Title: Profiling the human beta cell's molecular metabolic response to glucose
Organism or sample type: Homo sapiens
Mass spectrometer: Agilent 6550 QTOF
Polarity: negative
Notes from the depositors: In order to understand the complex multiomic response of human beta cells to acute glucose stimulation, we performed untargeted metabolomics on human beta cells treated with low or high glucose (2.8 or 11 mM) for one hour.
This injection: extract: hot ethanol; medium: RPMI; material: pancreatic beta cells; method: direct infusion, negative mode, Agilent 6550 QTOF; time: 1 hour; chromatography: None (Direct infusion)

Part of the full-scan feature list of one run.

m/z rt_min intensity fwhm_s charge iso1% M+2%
76.957 0.18 3.8e4 8 - - -
135.895 0.18 3.7e4 9 - - -
502.766 0.18 3.5e4 6 - - -
488.791 0.18 3.4e4 6 - - -
362.827 0.18 3.3e4 6 - - -
402.819 0.18 3.1e4 6 - - -
646.697 0.18 3.1e4 5 - - -
628.730 0.18 3.0e4 6 3 84 -
580.816 0.18 2.8e4 6 - - -
378.797 0.18 2.8e4 5 - - -
528.882 0.18 2.8e4 4 - - -
662.668 0.18 2.8e4 4 - - -
320.838 0.18 2.6e4 5 3 76 -
644.700 0.18 2.6e4 5 - - -
444.808 0.18 2.6e4 6 - - -
376.800 0.18 2.5e4 5 - - -
580.919 0.18 2.5e4 6 - - -
426.941 0.18 2.5e4 4 - - -
265.147 0.18 2.4e4 6 - - -
864.789 0.18 2.4e4 5 - - -
370.979 0.18 2.2e4 6 - - -
304.868 0.18 2.2e4 6 - - -
159.077 0.18 2.2e4 12 - - -
357.003 0.18 2.2e4 6 - - -
266.805 0.18 2.2e4 3 - - -
336.809 0.18 2.1e4 4 - - -
404.815 0.18 2.1e4 5 - - -
846.822 0.18 2.1e4 5 - - -
199.038 0.18 2.0e4 9 - - -
108.902 0.18 2.0e4 4 - - -
512.812 0.18 2.0e4 6 - - -
518.737 0.18 2.0e4 4 - - -
572.867 0.18 2.0e4 4 - - -
594.893 0.18 2.0e4 5 - - -
270.798 0.18 1.9e4 3 - - -
664.664 0.18 1.9e4 3 - - -
484.899 0.18 1.9e4 3 - - -
385.166 0.18 1.8e4 12 - - -
420.786 0.18 1.8e4 4 - - -
614.984 0.18 1.8e4 7 - - -
680.866 0.18 1.8e4 5 - - -
536.704 0.18 1.8e4 3 - - -
660.671 0.18 1.7e4 4 - - -
680.635 0.18 1.7e4 3 - - -
896.731 0.18 1.7e4 4 - - -
648.693 0.18 1.7e4 4 - - -
862.793 0.18 1.7e4 4 - - -
500.958 0.18 1.6e4 6 - - -
788.963 0.18 1.6e4 3 - - -
638.878 0.18 1.6e4 4 - - -
325.184 0.18 1.5e4 7 - - -
554.801 0.18 1.5e4 5 - - -
426.215 0.18 1.5e4 6 - - -
456.848 0.18 1.5e4 4 - - -
420.249 0.18 1.5e4 8 - - -
720.857 0.18 1.5e4 4 - - -
136.913 0.18 1.5e4 4 - - -
528.785 0.18 1.4e4 4 - - -
522.729 0.18 1.4e4 3 - - -
715.034 0.18 1.4e4 6 - - -
655.295 0.18 1.2e4 11 - - -
237.119 0.19 1.5e6 4 - - -
270.928 0.19 1.0e5 9 - - -
571.164 0.19 7.1e4 11 1 32 -
370.876 0.19 7.0e4 8 - - -
244.912 0.19 6.0e4 8 - - -
204.921 0.19 2.6e4 7 - - -
168.989 0.19 1.6e4 7 - - -
480.868 0.19 1.4e4 6 - - -
204.004 0.19 1.4e4 8 - - -
253.144 0.19 1.2e4 6 - - -
494.967 0.19 1.2e4 12 - - -
186.952 0.20 4.5e5 9 - - -
202.924 0.20 1.5e5 9 - - -
286.900 0.20 7.4e4 8 - - -
60.987 0.20 6.4e4 10 - - -
406.174 0.20 5.5e4 12 1 21 -
265.108 0.20 2.0e4 11 - - -
260.885 0.20 1.8e4 7 - - -
110.975 0.20 1.6e4 17 - - -
448.034 0.20 1.2e4 4 - - -
144.963 0.22 3.0e4 10 - - -
195.982 0.22 2.4e4 10 - - -
288.899 0.22 1.4e4 4 - - -
222.922 0.23 1.9e4 6 - - -
302.064 0.23 1.3e4 6 - - -
264.909 0.23 1.2e4 5 - - -
165.055 0.23 1.1e4 4 - - -
414.256 0.24 2.7e4 13 - - -
147.066 0.24 1.6e4 6 - - -
196.022 0.24 1.2e4 6 - - -
206.945 0.24 1.1e4 5 - - -
799.240 0.24 1.1e4 5 3 102 -
741.570 0.24 9.6e3 8 - - -
145.050 0.24 8.7e3 6 - - -
399.024 0.25 1.1e4 4 - - -
456.062 0.25 1.0e4 5 - - -
129.092 0.25 9.2e3 19 - - -
482.078 0.27 1.4e4 4 - - -
772.566 0.27 1.0e4 8 - - -
440.090 0.28 2.1e4 6 - - -
85.007 0.28 1.6e4 18 - - -
297.242 0.28 1.0e4 17 - - -
662.099 0.28 8.8e3 7 - - -
594.961 0.28 8.8e3 12 - - -
398.102 0.29 1.1e5 6 1 15 11
139.007 0.29 7.2e4 15 - - -
345.087 0.29 5.5e4 6 1 12 -
325.081 0.29 2.2e4 6 - - -
376.121 0.29 2.2e4 8 - - -
305.076 0.29 1.9e4 8 1 34 -
344.091 0.29 1.5e4 5 - - -
680.465 0.29 1.1e4 5 - - -
565.046 0.29 1.1e4 7 - - -
383.048 0.29 1.1e4 6 - - -
173.081 0.29 9.3e3 17 - - -
99.925 0.30 2.5e5 16 - - -
158.975 0.30 1.0e5 11 1 14 4
117.928 0.30 2.2e4 12 - - -
100.951 0.30 1.9e4 22 - - -
137.027 0.30 1.7e4 23 - - -
101.933 0.30 1.7e4 11 - - -
488.236 0.30 1.6e4 7 - - -
113.926 0.30 1.4e4 11 - - -
514.261 0.30 1.1e4 5 - - -
238.948 0.30 1.0e4 10 - - -
444.971 0.30 9.8e3 19 - - -
115.920 0.31 2.6e5 13 - - -
116.928 0.31 2.0e5 13 - - -
100.933 0.31 1.2e5 12 - - -
132.923 0.31 5.9e4 12 - - -
534.225 0.31 2.2e4 9 1 49 -
112.985 0.31 2.0e4 10 - - -
97.931 0.31 1.5e4 10 - - -
513.273 0.33 2.0e4 9 - - -
140.960 0.33 1.3e4 17 - - -
114.932 0.33 1.2e4 14 - - -
171.102 0.33 1.1e4 18 - - -
469.943 0.34 2.4e4 19 - - -
279.232 0.34 1.8e4 14 - - -
130.992 0.34 1.7e4 21 - - -
299.034 0.34 1.5e4 15 - - -
226.013 0.34 1.4e4 12 - - -
241.217 0.34 1.0e4 19 1 26 -
394.975 0.34 9.8e3 14 - - -
101.924 0.34 8.9e3 11 - - -
118.924 0.35 5.3e5 18 - - -
119.924 0.35 6.6e4 17 - - -
140.019 0.35 5.6e4 19 - - -
180.011 0.35 2.1e4 18 1 19 -
120.923 0.35 1.8e4 18 - - -
93.034 0.36 1.9e4 22 - - -
87.003 0.36 1.1e4 17 - - -
320.233 0.36 9.9e3 17 - - -
715.972 0.37 3.5e4 19 - - -
99.971 0.39 3.3e4 19 - - -
269.248 0.39 8.9e3 18 - - -
139.024 0.40 8.6e4 21 - - -
453.949 0.40 1.0e4 17 - - -
357.930 0.41 4.5e4 19 - - -
215.982 0.41 9.8e3 14 - - -
131.929 0.42 1.4e4 18 - - -
229.922 0.45 1.7e4 18 - - -
693.970 0.45 1.6e4 18 - - -
942.004 0.45 1.4e4 17 - - -
940.000 0.46 4.1e5 19 - - -
581.957 0.46 2.9e4 19 - - -
152.992 0.48 2.1e4 13 - - -
102.964 0.48 1.6e4 12 - - -
115.076 0.48 1.3e4 19 - - -
98.972 0.49 5.3e5 19 - - -
151.996 0.49 1.1e4 13 - - -
169.971 0.51 1.6e4 8 - - -
200.892 0.51 1.1e4 9 1 17 -
100.967 0.52 4.7e5 12 - - -
168.972 0.52 2.7e5 9 - - -
941.002 0.52 8.0e4 19 - - -
167.975 0.52 6.8e4 9 - - -
101.967 0.52 2.6e4 11 - - -
245.917 0.52 2.6e4 19 - - -
97.975 0.52 1.3e4 18 - - -
170.969 0.52 9.8e3 8 - - -
475.189 0.55 3.9e5 4 1 20 10
539.159 0.55 2.0e5 3 1 19 -
80.981 0.55 9.0e4 4 - - -
180.934 0.55 5.7e4 4 - - -
406.125 0.55 5.0e4 4 - - -
798.581 0.55 4.5e4 13 1 42 -
540.052 0.55 4.0e4 4 - - -
196.023 0.55 2.2e4 10 - - -
376.120 0.55 2.0e4 3 - - -
440.090 0.55 1.9e4 2 - - -
305.076 0.55 1.2e4 3 - - -
374.249 0.57 1.5e6 15 - - -
497.172 0.57 1.2e6 10 1 28 14
259.074 0.57 9.3e5 11 1 11 5
279.080 0.57 8.8e5 12 1 11 5
321.067 0.57 3.5e5 11 - - -
237.247 0.57 3.5e5 10 - - -
237.071 0.57 3.2e5 9 1 7 -
